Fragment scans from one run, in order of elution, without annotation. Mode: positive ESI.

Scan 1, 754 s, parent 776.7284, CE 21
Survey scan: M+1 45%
strong (>30%): 89.9550 96.9217 138.0009 350.1823 474.8680 535.2496 552.4738 574.3129 721.8425 776.7260

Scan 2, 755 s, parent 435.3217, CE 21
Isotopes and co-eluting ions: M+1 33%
strong (>30%): 435.3242
medium (5-30%): 74.9887 87.9575 88.0769 103.1311 115.8845 125.8543 176.1465 335.8566

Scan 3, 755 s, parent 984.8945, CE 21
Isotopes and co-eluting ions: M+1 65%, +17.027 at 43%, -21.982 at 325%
strong (>30%): 984.9024
medium (5-30%): 122.0043 344.1939 444.0712 593.4267
weak (<5%): 537.2954

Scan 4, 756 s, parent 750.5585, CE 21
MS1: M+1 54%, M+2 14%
strong (>30%): 88.1120 750.5579

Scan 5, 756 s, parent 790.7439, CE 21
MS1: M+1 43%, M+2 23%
strong (>30%): 88.1121 605.5490
medium (5-30%): 93.0015 126.0813 142.9214 147.0117 147.1755 187.0053 196.9940 266.7032 386.4578 606.5507 760.5723 782.7988 790.7453
weak (<5%): 338.1782

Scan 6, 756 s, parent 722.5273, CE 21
strong (>30%): 607.3901 663.4529 722.5269
medium (5-30%): 369.3523 370.3547 371.3578 495.2662 551.3275
weak (<5%): 82.1071 86.9385 101.8706 144.9508 179.9572 200.9166

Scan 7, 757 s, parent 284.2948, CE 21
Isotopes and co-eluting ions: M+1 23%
strong (>30%): 284.2947
weak (<5%): 88.0758

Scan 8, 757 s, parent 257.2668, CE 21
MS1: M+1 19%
strong (>30%): 257.2669
medium (5-30%): 203.0851
weak (<5%): 56.9266 76.0096 115.8761 142.1487 194.0086 195.0125 196.0054 202.0527 210.7924 230.0426

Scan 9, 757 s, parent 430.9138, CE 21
strong (>30%): 158.9640
medium (5-30%): 60.0808 64.9772 430.9163
weak (<5%): 135.8681 155.1256 208.9531 311.2973

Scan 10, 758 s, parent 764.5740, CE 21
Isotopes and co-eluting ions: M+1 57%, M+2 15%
strong (>30%): 102.1277 764.5742

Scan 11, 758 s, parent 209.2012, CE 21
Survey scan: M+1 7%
strong (>30%): 209.2010
weak (<5%): 149.0233 167.0337

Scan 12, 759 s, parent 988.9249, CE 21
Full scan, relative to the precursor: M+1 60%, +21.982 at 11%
strong (>30%): 988.9261
weak (<5%): 103.1311 194.0272 473.8644 615.2676 639.6996 683.6425 760.5645 857.7988

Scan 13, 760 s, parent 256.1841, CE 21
strong (>30%): 256.1840
weak (<5%): 125.1072 194.0092

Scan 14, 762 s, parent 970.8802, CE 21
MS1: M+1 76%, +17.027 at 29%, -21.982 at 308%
strong (>30%): 970.8785
weak (<5%): 119.0196 176.2026 301.2241 415.4193 581.5563 805.7232

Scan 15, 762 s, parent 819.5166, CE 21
strong (>30%): 98.0051 141.9873 247.8810 272.0925 318.1054 491.0257 501.2476 558.4844 615.8943 630.0965

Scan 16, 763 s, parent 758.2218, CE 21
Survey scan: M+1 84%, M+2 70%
strong (>30%): 758.2206
medium (5-30%): 149.0448 184.0733 221.0840 225.0431 239.0945 281.0510 299.0616 341.0177 355.0700 359.0291 415.0363 429.0876 503.1055
weak (<5%): 207.9998 209.0687 291.8157 377.9440 491.5293 492.8902

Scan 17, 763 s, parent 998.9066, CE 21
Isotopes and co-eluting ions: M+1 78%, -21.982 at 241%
strong (>30%): 998.9097
medium (5-30%): 304.3774 677.9290 693.5326 916.5977

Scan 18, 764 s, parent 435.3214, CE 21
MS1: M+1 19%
strong (>30%): 153.0255 435.3256
medium (5-30%): 60.9537 64.9322

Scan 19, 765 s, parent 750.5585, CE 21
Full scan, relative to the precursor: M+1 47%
strong (>30%): 88.1120 750.5580

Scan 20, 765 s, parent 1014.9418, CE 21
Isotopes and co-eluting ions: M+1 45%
strong (>30%): 1014.9410
weak (<5%): 414.1770 858.1985 985.3887

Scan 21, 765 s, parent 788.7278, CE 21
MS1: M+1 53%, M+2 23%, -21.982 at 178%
strong (>30%): 184.0736 788.7250
medium (5-30%): 107.9669 168.0287 268.0235 319.0404 410.0658

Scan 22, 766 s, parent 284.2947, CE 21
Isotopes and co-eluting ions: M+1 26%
strong (>30%): 284.2947
weak (<5%): 284.0565

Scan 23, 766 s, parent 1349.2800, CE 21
strong (>30%): 369.3515
medium (5-30%): 696.6644
weak (<5%): 147.1168 161.1321 243.2099 250.2217 287.2740 297.1618 370.3568 389.9100 390.7767 511.6057 649.7502

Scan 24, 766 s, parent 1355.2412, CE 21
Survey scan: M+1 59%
strong (>30%): 701.6210 702.6234
medium (5-30%): 333.2769 675.6017 703.6261 1303.2596 1355.2397
weak (<5%): 142.0574 142.0997 147.0930 182.1558 184.9604 271.2880 289.9078 334.2808 485.3734 1292.7264

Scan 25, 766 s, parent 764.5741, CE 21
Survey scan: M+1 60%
strong (>30%): 102.1276 764.5736

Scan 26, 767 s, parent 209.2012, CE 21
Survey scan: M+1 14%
strong (>30%): 209.2010
weak (<5%): 149.0233 167.0338

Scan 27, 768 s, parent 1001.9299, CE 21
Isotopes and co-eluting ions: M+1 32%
strong (>30%): 1001.9290
medium (5-30%): 143.9699 147.8487 159.1750 431.1480 652.5493 696.8568

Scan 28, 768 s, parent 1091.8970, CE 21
strong (>30%): 413.2659
medium (5-30%): 701.4102
weak (<5%): 188.0277 215.7505 301.1408 372.0337 410.0732 584.1042 622.2721 711.9848 929.2076

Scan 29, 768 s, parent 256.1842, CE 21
strong (>30%): 256.1841
weak (<5%): 88.0757 125.1072 194.0093

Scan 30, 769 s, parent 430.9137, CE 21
strong (>30%): 158.9639
medium (5-30%): 60.0808 64.9774 98.9842 430.9139
weak (<5%): 63.0919 78.0872 96.0294 112.1267 311.2944 315.0158

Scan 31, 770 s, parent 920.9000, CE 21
strong (>30%): 102.1277
medium (5-30%): 103.1311 148.9632 182.9706 344.7227 370.3837 387.8795 394.4236 649.2780

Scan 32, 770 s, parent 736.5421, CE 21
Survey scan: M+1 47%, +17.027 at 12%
strong (>30%): 736.5422
medium (5-30%): 551.3277 607.3897 663.4529
weak (<5%): 132.8708

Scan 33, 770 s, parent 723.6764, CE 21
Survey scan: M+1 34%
strong (>30%): 369.3515 370.3560 552.3327 608.3961 664.4584
medium (5-30%): 85.9003 201.0303 220.2235 551.3248

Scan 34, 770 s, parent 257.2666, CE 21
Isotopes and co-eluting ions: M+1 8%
strong (>30%): 257.2669
weak (<5%): 52.0310 159.9086 195.0124 196.0050

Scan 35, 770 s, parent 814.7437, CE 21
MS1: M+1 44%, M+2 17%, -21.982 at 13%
strong (>30%): 184.0732 814.7427
medium (5-30%): 102.1278 160.1553 192.9459 270.8971 466.9911 540.1375 636.2280 719.3763

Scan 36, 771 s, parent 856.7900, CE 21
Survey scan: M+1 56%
strong (>30%): 102.1277
medium (5-30%): 203.0850 336.3318 769.4660 856.7900
weak (<5%): 195.1443 477.2517

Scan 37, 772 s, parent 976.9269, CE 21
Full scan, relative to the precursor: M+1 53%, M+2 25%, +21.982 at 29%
strong (>30%): 102.1276 976.9223
medium (5-30%): 103.0830 123.8374 568.1345 823.5320 927.1488

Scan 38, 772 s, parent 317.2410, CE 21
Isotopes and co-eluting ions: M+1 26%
strong (>30%): 102.1277
medium (5-30%): 53.4292 59.1302 61.5746 74.3993 74.6583 75.3646 76.2008 81.5743 155.4650

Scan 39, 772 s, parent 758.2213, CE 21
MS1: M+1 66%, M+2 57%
strong (>30%): 758.2217
medium (5-30%): 149.0450 221.0852 239.0953 281.0517 299.0621 341.0184 355.0702 359.0281 415.0360 429.0884 503.1064
weak (<5%): 122.1271 140.1258 146.1541 153.8496 184.0736 225.0432 225.8120 675.6200

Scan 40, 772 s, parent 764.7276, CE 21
strong (>30%): 102.1276
weak (<5%): 103.1310

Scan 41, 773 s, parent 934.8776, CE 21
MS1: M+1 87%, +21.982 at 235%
strong (>30%): 934.8811
medium (5-30%): 102.1278 136.9939 351.7140 397.6707 485.4727

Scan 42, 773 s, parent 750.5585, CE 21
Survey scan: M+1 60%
strong (>30%): 88.1120 750.5582

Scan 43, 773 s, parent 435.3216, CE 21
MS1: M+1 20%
strong (>30%): 124.0559 435.3249
medium (5-30%): 54.9587 64.9508 188.0051 241.0609 312.7595

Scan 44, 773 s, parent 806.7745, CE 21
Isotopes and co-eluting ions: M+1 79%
strong (>30%): 102.1277
medium (5-30%): 625.0174
weak (<5%): 85.1011 135.8476 193.8516 241.0343 402.1008 415.2721 582.1326

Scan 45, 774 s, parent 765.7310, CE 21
strong (>30%): 102.1277
medium (5-30%): 103.1310

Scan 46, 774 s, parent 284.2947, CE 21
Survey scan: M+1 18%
strong (>30%): 284.2946
weak (<5%): 284.0558

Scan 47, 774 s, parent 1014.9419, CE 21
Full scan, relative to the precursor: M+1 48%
strong (>30%): 1014.9427
medium (5-30%): 110.0441 199.9548 411.9913 473.4050 476.5368 598.7242

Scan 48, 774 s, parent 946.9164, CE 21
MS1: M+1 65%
strong (>30%): 102.1277
medium (5-30%): 505.0505 609.6345 851.5107

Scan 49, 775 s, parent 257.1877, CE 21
strong (>30%): 257.1875
weak (<5%): 54.0582 60.0036 193.1858 195.0125 196.0053 202.0900 203.8141

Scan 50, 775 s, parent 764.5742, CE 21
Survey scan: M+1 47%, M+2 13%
strong (>30%): 102.1277 764.5740

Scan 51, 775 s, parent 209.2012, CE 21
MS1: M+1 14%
strong (>30%): 209.2010
weak (<5%): 149.0233 167.0338

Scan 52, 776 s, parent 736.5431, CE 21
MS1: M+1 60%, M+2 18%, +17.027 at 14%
strong (>30%): 146.9422 369.1080 579.2053 608.3912 664.4560

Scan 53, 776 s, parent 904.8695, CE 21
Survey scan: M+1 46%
strong (>30%): 603.5344 605.5496
medium (5-30%): 95.9206 258.2413 392.1987 420.8352 483.3372 564.6732 604.4080 618.4025 631.5662 635.5911 833.3411

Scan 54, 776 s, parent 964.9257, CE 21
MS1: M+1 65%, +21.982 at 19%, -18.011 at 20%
strong (>30%): 102.1276 964.9268

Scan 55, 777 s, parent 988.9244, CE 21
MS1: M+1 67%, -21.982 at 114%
strong (>30%): 988.9319
medium (5-30%): 232.9414 240.2905 261.9238 389.0933 822.1055 853.7076 964.0228 964.4422 974.8494

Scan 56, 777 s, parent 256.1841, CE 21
strong (>30%): 256.1840
weak (<5%): 88.0757 125.1074 194.0093

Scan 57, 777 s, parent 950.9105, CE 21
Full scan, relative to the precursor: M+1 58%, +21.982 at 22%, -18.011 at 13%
strong (>30%): 950.9138
medium (5-30%): 534.1225 833.0497
weak (<5%): 221.8172 312.2081

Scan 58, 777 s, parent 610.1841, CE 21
strong (>30%): 355.0703 610.1838
medium (5-30%): 151.0566 221.0845 299.0613 537.5366

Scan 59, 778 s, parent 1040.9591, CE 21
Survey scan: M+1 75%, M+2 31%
strong (>30%): 1040.9563
medium (5-30%): 213.1553 224.9357 257.2553 494.2404 554.4197 708.7045 900.7011

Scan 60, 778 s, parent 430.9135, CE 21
strong (>30%): 158.9639
medium (5-30%): 60.0808 64.9774 430.9166
weak (<5%): 57.0352 62.0211 98.9844 124.0414 133.1193

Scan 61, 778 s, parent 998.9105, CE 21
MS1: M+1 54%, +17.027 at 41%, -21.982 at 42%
strong (>30%): 998.9114
medium (5-30%): 530.0139
weak (<5%): 145.9104 199.0250 208.8108 299.7350 708.7567

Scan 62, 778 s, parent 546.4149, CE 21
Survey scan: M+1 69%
strong (>30%): 64.9774 141.1356 156.1385 158.9642 177.0983 200.9125 256.1205 416.4088 485.1011 500.8047 521.2740

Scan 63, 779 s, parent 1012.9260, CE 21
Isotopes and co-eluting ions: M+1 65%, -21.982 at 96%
strong (>30%): 1012.9326
medium (5-30%): 202.0898 369.4165 375.0189 689.8186 992.4014

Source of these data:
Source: Homo sapiens; human cytomegalovirus
Acquired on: Thermo Orbitrap Exploris 240
This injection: time: 72 hours post infection; method: positive mode, reversed phase C18; strain: primary human foreskin fibroblasts (HFF); material: cultured primary fibroblast cells; treatment: HCMV infection with vehicle (water); sample source: Primary human fibroblast cells (HFF)
Dataset: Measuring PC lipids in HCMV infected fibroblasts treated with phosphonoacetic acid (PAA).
